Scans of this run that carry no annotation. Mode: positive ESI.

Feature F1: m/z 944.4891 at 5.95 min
162.091 0.331; 190.086 0.554
269.095 0.106; 275.175 0.895
279.169 0.233; 392.252 0.080
452.196 0.288; 492.190 0.511
517.225 0.085; 553.243 1.000

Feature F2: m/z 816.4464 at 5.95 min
134.096 0.087; 162.091 0.290
190.086 0.534; 247.180 0.052
275.175 1.000; 279.170 0.225
392.253 0.086

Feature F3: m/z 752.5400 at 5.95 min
134.096 0.054; 162.091 0.184
190.086 0.448; 247.180 0.036
275.175 1.000; 279.169 0.188
392.253 0.103; 747.524 0.023

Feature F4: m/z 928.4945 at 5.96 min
134.096 0.116; 162.091 0.324
190.086 0.645; 247.181 0.070
275.175 1.000; 279.170 0.232
392.254 0.064; 508.221 0.062
519.237 0.961; 537.250 0.344

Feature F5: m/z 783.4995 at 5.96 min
134.096 0.073; 162.091 0.267
190.086 0.535; 247.180 0.050
275.175 1.000; 279.169 0.215
392.254 0.081

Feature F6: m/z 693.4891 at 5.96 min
210.148 0.702; 223.144 0.352
228.159 0.285; 322.248 0.233
337.211 0.328; 339.274 0.309
449.312 0.262; 471.352 0.275
675.479 0.290; 693.489 1.000

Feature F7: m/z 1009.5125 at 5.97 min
241.154 0.124; 471.280 0.261
714.404 0.223; 732.400 0.120
778.408 0.208; 796.407 0.133
927.506 0.448; 945.505 0.180
991.509 1.000; 1009.504 0.459

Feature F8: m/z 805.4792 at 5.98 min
70.066 0.078; 162.091 0.079
169.133 0.038; 190.086 0.135
200.139 0.069; 263.137 0.043
275.174 0.254; 276.177 0.098
297.157 0.126; 414.235 1.000

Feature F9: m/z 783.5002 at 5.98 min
134.096 0.054; 162.091 0.281
190.086 0.535; 247.180 0.062
275.175 1.000; 279.170 0.224
392.254 0.076; 747.455 0.025

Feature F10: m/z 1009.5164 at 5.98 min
241.154 0.121; 471.276 0.201
597.326 0.073; 714.405 0.197
732.403 0.120; 778.405 0.212
796.394 0.099; 927.510 0.403
945.516 0.166; 991.508 1.000

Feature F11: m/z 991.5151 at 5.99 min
84.081 0.188; 240.170 0.140
425.274 0.128; 453.271 1.000
487.255 0.085; 747.575 0.075
762.448 0.111; 927.504 0.093
973.520 0.154; 991.525 0.455

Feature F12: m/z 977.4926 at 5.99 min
98.097 0.089; 143.118 1.000
226.154 0.875; 243.079 0.161
335.849 0.085; 404.162 0.187
421.241 0.083; 439.257 0.078
670.470 0.080; 746.236 0.077

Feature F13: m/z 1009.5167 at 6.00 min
241.154 0.119; 443.285 0.099
471.281 0.345; 714.410 0.278
778.408 0.108; 796.402 0.126
927.504 0.528; 945.501 0.154
991.509 1.000; 1009.503 0.436

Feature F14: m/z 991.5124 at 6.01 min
84.081 0.190; 240.170 0.168
404.163 0.047; 425.278 0.135
453.272 1.000; 747.432 0.065
874.439 0.049; 927.497 0.103
973.509 0.078; 991.514 0.406

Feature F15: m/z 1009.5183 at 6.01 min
84.081 0.080; 241.154 0.135
443.286 0.114; 471.279 0.302
597.333 0.077; 714.409 0.201
778.413 0.096; 927.508 0.371
991.510 1.000; 1009.513 0.412

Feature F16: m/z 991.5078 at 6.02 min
84.081 0.151; 240.170 0.209
243.079 0.095; 404.162 0.088
425.277 0.168; 453.272 1.000
778.402 0.051; 927.497 0.135
973.497 0.050; 991.503 0.454

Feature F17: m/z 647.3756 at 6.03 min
70.066 0.215; 86.097 0.330
155.081 0.685; 215.139 0.242
268.165 0.673; 351.201 1.000
369.213 0.573; 464.285 0.454
482.297 0.299; 647.375 0.638

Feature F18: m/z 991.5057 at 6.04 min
84.081 0.161; 240.168 0.183
243.080 0.068; 404.162 0.125
425.274 0.136; 453.272 1.000
747.451 0.065; 874.451 0.061
927.497 0.178; 991.508 0.543

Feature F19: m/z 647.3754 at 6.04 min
86.097 0.254; 155.081 0.579
215.139 0.286; 268.165 0.663
351.201 1.000; 369.212 0.547
454.301 0.221; 464.287 0.448
482.298 0.338; 647.376 0.624

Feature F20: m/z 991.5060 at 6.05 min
84.081 0.240; 240.171 0.178
243.079 0.085; 404.164 0.088
425.277 0.146; 453.272 1.000
747.437 0.068; 927.489 0.256
973.499 0.146; 991.503 0.747

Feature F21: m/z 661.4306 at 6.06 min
120.081 0.189; 185.164 0.261
213.159 0.840; 233.165 0.251
261.159 0.364; 315.205 0.156
360.227 1.000; 445.315 0.142
473.312 0.321; 643.375 0.163

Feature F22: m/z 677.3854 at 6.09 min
72.081 0.199; 86.097 0.240
120.081 0.222; 185.164 0.237
213.159 0.250; 229.118 0.242
237.123 0.165; 328.186 1.000
441.270 0.183; 475.251 0.166

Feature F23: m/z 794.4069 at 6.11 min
86.097 0.285; 159.091 0.208
203.138 0.157; 243.133 0.392
277.154 0.152; 305.128 0.168
314.170 0.257; 322.154 0.972
350.149 1.000; 463.234 0.235

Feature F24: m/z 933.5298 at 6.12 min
134.096 0.221; 143.118 1.000
226.154 0.091; 244.165 0.436
300.025 0.077; 335.919 0.131
370.210 0.350; 411.224 0.323
746.180 0.099; 933.517 0.117

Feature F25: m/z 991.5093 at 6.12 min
84.081 0.232; 240.170 0.267
241.153 0.157; 425.274 0.230
453.270 0.797; 471.282 0.363
747.521 0.145; 778.439 0.139
909.505 0.455; 973.502 1.000

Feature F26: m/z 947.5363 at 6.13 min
84.081 0.145; 241.131 0.129
241.155 0.320; 245.128 0.119
258.155 0.116; 415.255 0.200
443.251 1.000; 762.446 0.179
830.459 0.162; 947.524 0.507

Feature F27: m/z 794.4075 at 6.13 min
86.097 0.264; 159.091 0.176
203.138 0.137; 243.133 0.393
305.128 0.228; 314.170 0.249
322.154 0.920; 350.149 1.000
445.262 0.123; 463.233 0.219

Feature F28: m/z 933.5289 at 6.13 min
134.096 0.181; 143.118 1.000
244.165 0.584; 367.197 0.076
370.211 0.344; 411.223 0.339
429.233 0.144; 747.449 0.114
915.524 0.080; 933.523 0.154

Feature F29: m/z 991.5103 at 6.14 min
84.081 0.164; 425.275 0.123
453.272 0.483; 471.278 0.223
631.339 0.102; 856.420 0.127
909.496 0.517; 927.495 0.210
973.495 1.000; 991.504 0.526

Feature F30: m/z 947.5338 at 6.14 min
84.081 0.141; 241.129 0.125
241.154 0.311; 370.211 0.093
415.253 0.182; 443.251 1.000
556.295 0.113; 762.446 0.205
830.458 0.120; 947.524 0.603

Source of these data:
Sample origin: Microcystis aeruginosa
Acquired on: Orbitrap Fusion
Run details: strain: PCC7806; material: cyanobacterial culture
Project: Microcystis cobalamin chemotyping
Repository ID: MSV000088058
